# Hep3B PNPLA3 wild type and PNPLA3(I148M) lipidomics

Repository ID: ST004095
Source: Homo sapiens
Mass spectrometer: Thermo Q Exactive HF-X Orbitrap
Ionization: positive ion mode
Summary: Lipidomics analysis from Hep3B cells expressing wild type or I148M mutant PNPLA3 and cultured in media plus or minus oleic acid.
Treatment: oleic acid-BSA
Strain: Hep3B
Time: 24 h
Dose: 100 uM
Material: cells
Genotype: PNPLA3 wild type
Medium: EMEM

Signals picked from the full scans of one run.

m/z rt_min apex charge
881.6984 20.07 2.1e6 -
761.5872 20.07 1.2e6 -
825.6942 20.07 1.2e6 -
679.5658 20.08 1.7e6 -
724.6042 20.08 1.6e6 -
664.4559 20.08 1.2e6 -
600.4675 20.08 8.8e5 -
971.7464 20.10 3.1e6 1
684.6109 20.10 2.4e6 -
482.4046 20.10 1.1e6 -
419.3148 20.10 1.1e6 -
1768.5388 20.12 3.2e6 1
718.6455 20.12 2.8e6 -
1794.5544 20.12 2.2e6 -
512.2996 20.12 7.1e5 -
984.8764 20.13 7.4e6 -
966.8432 20.13 3.1e6 -
1836.5310 20.13 2.5e6 1
231.1957 20.13 2.3e6 -
614.4828 20.13 1.8e6 -
658.5090 20.13 1.7e6 -
942.3037 20.13 1.3e6 -
1008.8523 20.13 1.0e6 -
907.7739 20.14 4.5e6 1
665.6540 20.14 3.9e6 -
919.7143 20.14 3.5e6 -
916.6329 20.14 3.2e6 -
797.7413 20.14 3.1e6 -
933.0763 20.14 2.8e6 -
1883.5982 20.14 2.4e6 -
934.7929 20.14 2.3e6 -
934.0929 20.14 2.3e6 -
600.5059 20.14 2.0e6 -
1811.5146 20.14 2.0e6 -
917.6247 20.14 2.0e6 -
231.4466 20.14 1.7e6 -
237.6999 20.14 1.1e6 -
1779.5360 20.16 7.2e6 1
651.5335 20.16 4.5e6 -
933.7886 20.16 2.1e6 -
939.8121 20.16 2.1e6 -
906.7113 20.16 1.8e6 -
224.6979 20.16 1.6e6 -
930.8100 20.17 2.7e6 -
896.7191 20.19 2.6e6 -
830.7562 20.19 2.2e6 -
1711.4810 20.20 5.4e6 -
1684.4657 20.20 2.3e6 -
849.8684 20.22 7.6e6 -
214.3730 20.23 7.4e6 -
875.8658 20.23 6.2e6 -
841.5858 20.23 5.7e6 1
302.7914 20.23 3.1e6 -
212.1938 20.23 3.0e6 -
218.6980 20.23 2.8e6 -
218.9484 20.23 2.8e6 -
853.7776 20.23 2.4e6 -
215.4055 20.23 1.9e6 -
882.3967 20.25 7.3e6 -
214.3763 20.25 6.8e6 -
867.2683 20.25 6.6e6 1
883.4119 20.25 4.2e6 -
815.8996 20.25 3.0e6 -
875.2620 20.25 3.0e6 -
212.4392 20.25 3.0e6 -
218.9433 20.25 2.5e6 -
212.4444 20.25 2.3e6 -
856.0446 20.26 6.4e6 1
828.7114 20.26 4.0e6 -
218.6919 20.26 3.2e6 -
212.1883 20.26 2.9e6 -
829.6944 20.26 2.6e6 -
848.6924 20.28 7.6e6 -
1685.4632 20.29 3.7e6 -
827.7094 20.31 6.6e6 -
1781.5532 20.31 2.9e6 -
908.7550 20.31 2.8e6 -
570.4567 20.31 1.9e6 -
225.1959 20.31 1.8e6 -
887.7891 20.32 4.5e6 -
1710.4779 20.32 3.5e6 -
895.7147 20.34 4.2e6 -
901.7004 20.34 3.9e6 -
857.7579 20.34 3.6e6 -
1808.5731 20.34 3.6e6 -
1755.5354 20.34 2.0e6 1
225.2016 20.34 1.8e6 -
1736.4987 20.35 2.9e6 1
1667.5074 20.37 3.5e6 1
931.8162 20.37 3.5e6 -
860.7680 20.37 3.0e6 1
718.6460 20.37 2.8e6 -
629.5470 20.37 2.0e6 -
526.4309 20.37 1.7e6 -
1002.8475 20.38 7.8e6 1
1028.8615 20.38 6.2e6 1
1693.5206 20.38 5.8e6 1
956.8255 20.38 4.2e6 1
556.4413 20.38 1.6e6 -
658.5098 20.38 1.4e6 -
